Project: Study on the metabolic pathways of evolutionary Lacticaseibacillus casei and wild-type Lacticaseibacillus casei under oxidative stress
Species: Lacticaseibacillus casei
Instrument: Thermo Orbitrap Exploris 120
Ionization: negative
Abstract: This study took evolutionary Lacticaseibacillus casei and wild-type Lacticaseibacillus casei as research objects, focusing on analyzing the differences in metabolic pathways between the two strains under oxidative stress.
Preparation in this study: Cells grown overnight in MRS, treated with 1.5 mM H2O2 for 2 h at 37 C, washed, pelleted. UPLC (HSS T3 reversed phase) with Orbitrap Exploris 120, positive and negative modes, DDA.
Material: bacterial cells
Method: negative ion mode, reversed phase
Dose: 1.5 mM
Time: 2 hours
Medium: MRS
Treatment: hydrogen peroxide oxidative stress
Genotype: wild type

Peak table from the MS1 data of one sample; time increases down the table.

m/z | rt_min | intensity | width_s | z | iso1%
546.7352 | 3.35 | 2.3e6 | 2 | - | -
547.2303 | 3.35 | 1.4e6 | 3 | 2 | 48
322.1148 | 3.35 | 1.1e6 | 3 | - | -
243.1717 | 3.35 | 9.5e5 | 2 | - | -
314.1361 | 3.35 | 8.8e5 | 4 | - | -
371.1567 | 3.35 | 6.9e5 | 2 | - | -
433.1368 | 3.35 | 6.1e5 | 2 | - | -
235.1091 | 3.35 | 4.8e5 | 2 | - | -
709.3544 | 3.35 | 4.2e5 | 2 | - | -
317.1918 | 3.35 | 4.1e5 | 6 | - | -
284.1256 | 3.35 | 1.3e6 | 2 | - | -
611.2685 | 3.35 | 8.3e5 | 2 | 1 | 34
739.3642 | 3.35 | 7.4e5 | 4 | - | -
523.2174 | 3.35 | 4.9e5 | 2 | - | -
482.2265 | 3.35 | 4.3e5 | 3 | 1 | 32
260.1043 | 3.36 | 3.1e6 | 2 | 1 | 14
252.0880 | 3.36 | 1.3e6 | 2 | 1 | 13
356.1466 | 3.36 | 1.3e6 | 2 | - | -
655.3430 | 3.36 | 7.3e5 | 2 | - | -
612.3003 | 3.36 | 6.6e5 | 3 | 1 | 29
449.2046 | 3.36 | 5.6e5 | 6 | - | -
596.2696 | 3.36 | 1.4e6 | 3 | 1 | 23
539.2842 | 3.36 | 8.0e5 | 2 | 1 | 26
287.1252 | 3.36 | 6.1e5 | 3 | - | -
744.3406 | 3.37 | 3.2e6 | 2 | 1 | 37
693.3225 | 3.37 | 1.8e6 | 2 | 1 | 38
509.2733 | 3.37 | 1.3e6 | 2 | 1 | 35
869.4395 | 3.37 | 1.3e6 | 2 | 1 | 44
802.9073 | 3.37 | 1.0e6 | 2 | 2 | 86
293.1510 | 3.37 | 7.9e5 | 2 | - | -
470.1907 | 3.37 | 6.6e5 | 3 | - | -
919.9190 | 3.37 | 6.2e5 | 3 | 2 | 91
187.0726 | 3.37 | 5.1e5 | 2 | - | -
551.3204 | 3.37 | 4.5e5 | 2 | - | -
606.3261 | 3.37 | 4.4e5 | 2 | - | -
366.1802 | 3.37 | 4.2e5 | 3 | - | -
461.1893 | 3.37 | 4.2e5 | 6 | - | -
632.2695 | 3.37 | 3.1e6 | 2 | 1 | 30
330.2038 | 3.37 | 2.9e6 | 3 | 1 | 17
299.1153 | 3.37 | 1.3e6 | 2 | 1 | 16
175.0614 | 3.37 | 1.1e6 | 2 | - | -
433.2111 | 3.37 | 9.0e5 | 3 | - | -
804.3549 | 3.37 | 8.6e5 | 3 | 1 | 46
325.1197 | 3.37 | 8.4e5 | 2 | - | -
388.1515 | 3.37 | 5.2e5 | 2 | - | -
230.1148 | 3.37 | 5.0e5 | 2 | - | -
350.1723 | 3.37 | 4.9e5 | 3 | - | -
557.2950 | 3.38 | 7.3e5 | 2 | - | -
509.2382 | 3.38 | 6.0e5 | 3 | - | -
528.2667 | 3.38 | 5.6e5 | 3 | - | -
618.2996 | 3.38 | 5.0e5 | 3 | - | -
274.1201 | 3.38 | 4.8e5 | 2 | - | -
816.3918 | 3.38 | 4.7e5 | 2 | 1 | 42
834.3919 | 3.38 | 4.3e5 | 2 | - | -
82.2667 | 3.38 | 4.3e5 | 2 | - | -
443.1788 | 3.38 | 3.2e6 | 3 | 1 | 23
271.1666 | 3.38 | 2.0e6 | 11 | 1 | 13
498.2941 | 3.38 | 6.3e5 | 2 | 1 | 27
769.8496 | 3.38 | 6.0e5 | 3 | 1 | 37
721.3901 | 3.38 | 5.9e5 | 2 | 1 | 33
911.4261 | 3.38 | 4.4e5 | 3 | - | -
316.1882 | 3.39 | 2.7e6 | 6 | - | -
555.3159 | 3.39 | 2.5e6 | 2 | 1 | 25
610.2851 | 3.39 | 2.2e6 | 2 | 1 | 30
911.9206 | 3.39 | 8.0e5 | 3 | 2 | 93
834.9241 | 3.39 | 5.4e5 | 3 | 2 | 73
580.2746 | 3.39 | 4.1e5 | 3 | - | -
408.1776 | 3.39 | 4.0e5 | 3 | - | -
866.3913 | 3.39 | 2.0e6 | 2 | 1 | 45
342.1671 | 3.39 | 1.6e6 | 2 | 1 | 18
401.2407 | 3.39 | 1.3e6 | 2 | 1 | 21
598.3214 | 3.39 | 1.2e6 | 2 | 1 | 23
491.2181 | 3.39 | 8.6e5 | 2 | - | -
553.2312 | 3.39 | 3.2e6 | 4 | 1 | 33
805.4226 | 3.39 | 1.8e6 | 2 | 1 | 46
922.4286 | 3.39 | 1.1e6 | 2 | 1 | 45
415.2201 | 3.39 | 9.2e5 | 8 | 1 | 23
637.3574 | 3.39 | 7.3e5 | 2 | 1 | 34
738.3256 | 3.39 | 7.2e5 | 2 | - | -
486.2572 | 3.39 | 7.1e5 | 5 | - | -
678.2985 | 3.39 | 6.5e5 | 3 | 2 | 81
872.9180 | 3.39 | 5.2e5 | 2 | 2 | 112
778.4115 | 3.40 | 1.4e6 | 2 | 1 | 44
826.3976 | 3.40 | 8.0e5 | 5 | 1 | 50
492.2239 | 3.40 | 6.0e5 | 2 | - | -
628.2483 | 3.40 | 4.9e5 | 2 | - | -
895.3854 | 3.40 | 4.7e5 | 2 | 2 | 87
447.1893 | 3.40 | 4.5e5 | 6 | - | -
332.1257 | 3.40 | 4.3e5 | 2 | - | -
355.1624 | 3.40 | 3.1e6 | 3 | 1 | 17
545.2833 | 3.40 | 2.4e6 | 2 | 1 | 41
682.3412 | 3.40 | 2.3e6 | 2 | 1 | 34
770.3715 | 3.40 | 2.2e6 | 2 | - | -
344.1828 | 3.40 | 1.7e6 | 6 | - | -
697.3172 | 3.40 | 1.6e6 | 2 | 1 | 35
726.3800 | 3.40 | 1.5e6 | 2 | 1 | 27
545.2383 | 3.40 | 1.2e6 | 2 | 1 | 34
312.1568 | 3.40 | 1.2e6 | 2 | 1 | 19
771.3530 | 3.40 | 1.0e6 | 2 | 1 | 40
227.1403 | 3.40 | 9.8e5 | 2 | - | -
535.2886 | 3.40 | 5.3e5 | 2 | - | -
558.2781 | 3.40 | 4.9e5 | 3 | - | -
733.3172 | 3.41 | 2.3e6 | 3 | 1 | 41
592.2663 | 3.41 | 1.8e6 | 2 | 1 | 27
401.2046 | 3.41 | 1.1e6 | 5 | - | -
263.1406 | 3.41 | 5.6e5 | 2 | - | -
575.2837 | 3.41 | 5.4e5 | 2 | - | -
475.2570 | 3.41 | 5.4e5 | 2 | - | -
378.2035 | 3.41 | 5.2e5 | 2 | - | -
537.3049 | 3.41 | 5.0e5 | 2 | - | -
739.3274 | 3.41 | 4.3e5 | 3 | - | -
300.1931 | 3.41 | 3.2e6 | 2 | 1 | 15
720.3043 | 3.41 | 2.3e6 | 2 | - | -
189.0770 | 3.41 | 1.4e6 | 2 | - | -
711.3334 | 3.41 | 1.2e6 | 2 | 1 | 38
812.4415 | 3.41 | 8.3e5 | 3 | 1 | 43
223.1089 | 3.41 | 6.9e5 | 2 | - | -
657.3223 | 3.41 | 6.5e5 | 2 | - | -
303.1199 | 3.41 | 4.9e5 | 3 | - | -
685.3531 | 3.41 | 4.8e5 | 2 | - | -
181.0620 | 3.41 | 4.6e5 | 2 | - | -
863.7829 | 3.41 | 4.1e5 | 5 | 2 | 69
640.3316 | 3.42 | 2.7e6 | 3 | 1 | 31
358.1984 | 3.42 | 2.1e6 | 5 | 1 | 21
465.1991 | 3.42 | 8.7e5 | 4 | 1 | 21
336.1696 | 3.42 | 5.1e5 | 2 | - | -
769.3752 | 3.42 | 1.6e6 | 3 | - | -
843.8138 | 3.42 | 9.3e5 | 2 | 2 | 81
962.4544 | 3.42 | 8.8e5 | 2 | 2 | 106
567.2789 | 3.42 | 8.2e5 | 3 | - | -
631.3110 | 3.42 | 8.0e5 | 2 | 1 | 38
318.1097 | 3.42 | 7.8e5 | 3 | - | -
669.3112 | 3.42 | 7.0e5 | 2 | 1 | 47
374.1570 | 3.42 | 6.3e5 | 2 | - | -
388.1727 | 3.42 | 6.3e5 | 2 | - | -
774.3916 | 3.42 | 6.3e5 | 2 | 1 | 36
479.2151 | 3.42 | 5.9e5 | 3 | - | -
794.8435 | 3.42 | 5.5e5 | 3 | 2 | 55
656.3253 | 3.42 | 4.9e5 | 5 | - | -
389.1459 | 3.42 | 4.7e5 | 3 | - | -
690.3109 | 3.43 | 1.9e6 | 2 | 1 | 40
441.2000 | 3.43 | 1.4e6 | 3 | 1 | 23
854.4280 | 3.43 | 1.4e6 | 3 | 1 | 51
413.1682 | 3.43 | 7.5e5 | 5 | 1 | 22
137.0245 | 3.43 | 5.2e5 | 2 | - | -
334.1775 | 3.43 | 5.1e5 | 2 | - | -
548.2000 | 3.43 | 5.0e5 | 3 | - | -
608.3420 | 3.43 | 2.5e6 | 2 | 1 | 35
298.0935 | 3.43 | 2.2e6 | 4 | 1 | 15
188.0930 | 3.43 | 2.2e6 | 2 | 1 | 8
665.3636 | 3.43 | 1.8e6 | 2 | 1 | 35
243.1716 | 3.43 | 1.1e6 | 3 | - | -
811.4222 | 3.43 | 1.0e6 | 2 | - | -
272.1043 | 3.43 | 9.1e5 | 2 | 1 | 32
741.3787 | 3.43 | 7.9e5 | 2 | 1 | 40
202.0722 | 3.43 | 6.6e5 | 3 | - | -
413.2042 | 3.43 | 5.9e5 | 3 | - | -
473.2256 | 3.43 | 5.8e5 | 4 | 1 | 27
565.2629 | 3.43 | 5.3e5 | 3 | - | -
630.3004 | 3.43 | 4.5e5 | 2 | - | -
387.2250 | 3.43 | 4.3e5 | 5 | - | -
79.3135 | 3.43 | 4.1e5 | 2 | - | -
405.1773 | 3.43 | 4.1e5 | 2 | - | -
655.3430 | 3.44 | 2.5e6 | 2 | 1 | 26
568.2616 | 3.44 | 1.0e6 | 2 | - | -
893.4391 | 3.44 | 8.5e5 | 2 | 1 | 47
544.2807 | 3.44 | 6.3e5 | 2 | - | -
445.2307 | 3.44 | 4.8e5 | 10 | - | -
555.2791 | 3.44 | 4.8e5 | 5 | - | -
490.1949 | 3.44 | 3.2e6 | 2 | 1 | 24
425.2044 | 3.44 | 2.9e6 | 2 | 1 | 22
779.8806 | 3.44 | 2.7e6 | 3 | 2 | 86
328.2245 | 3.44 | 1.9e6 | 3 | 1 | 17
178.0511 | 3.44 | 9.2e5 | 4 | - | -
324.1571 | 3.44 | 5.7e5 | 3 | - | -
300.1358 | 3.44 | 5.5e5 | 2 | - | -
843.3381 | 3.44 | 4.1e5 | 2 | - | -
648.3146 | 3.45 | 8.4e5 | 2 | 1 | 32
664.2963 | 3.45 | 5.8e5 | 3 | 1 | 46
405.2248 | 3.45 | 5.8e5 | 3 | - | -
667.2888 | 3.45 | 4.4e5 | 2 | 2 | 72
944.4506 | 3.45 | 4.1e5 | 3 | 1 | 89
369.1781 | 3.45 | 2.0e6 | 3 | 1 | 17
633.2718 | 3.45 | 1.2e6 | 2 | 1 | 31
459.2462 | 3.45 | 6.1e5 | 3 | - | -
760.3352 | 3.45 | 5.8e5 | 3 | 1 | 47
487.2417 | 3.45 | 4.7e5 | 5 | - | -
364.2009 | 3.45 | 4.5e5 | 3 | - | -
312.1568 | 3.46 | 1.9e6 | 3 | 1 | 17
698.3375 | 3.46 | 8.8e5 | 2 | 1 | 30
401.2406 | 3.46 | 8.4e5 | 2 | - | -
403.1622 | 3.46 | 6.0e5 | 2 | 1 | 25
342.1196 | 3.46 | 5.9e5 | 3 | - | -
301.1407 | 3.46 | 5.9e5 | 2 | - | -
421.1368 | 3.46 | 5.4e5 | 2 | - | -
459.2106 | 3.46 | 4.6e5 | 4 | - | -
800.8924 | 3.46 | 4.0e5 | 3 | 2 | 117
261.1247 | 3.46 | 2.4e6 | 3 | 1 | 17
314.1150 | 3.46 | 7.2e5 | 2 | - | -
330.1099 | 3.46 | 6.6e5 | 3 | 1 | 33
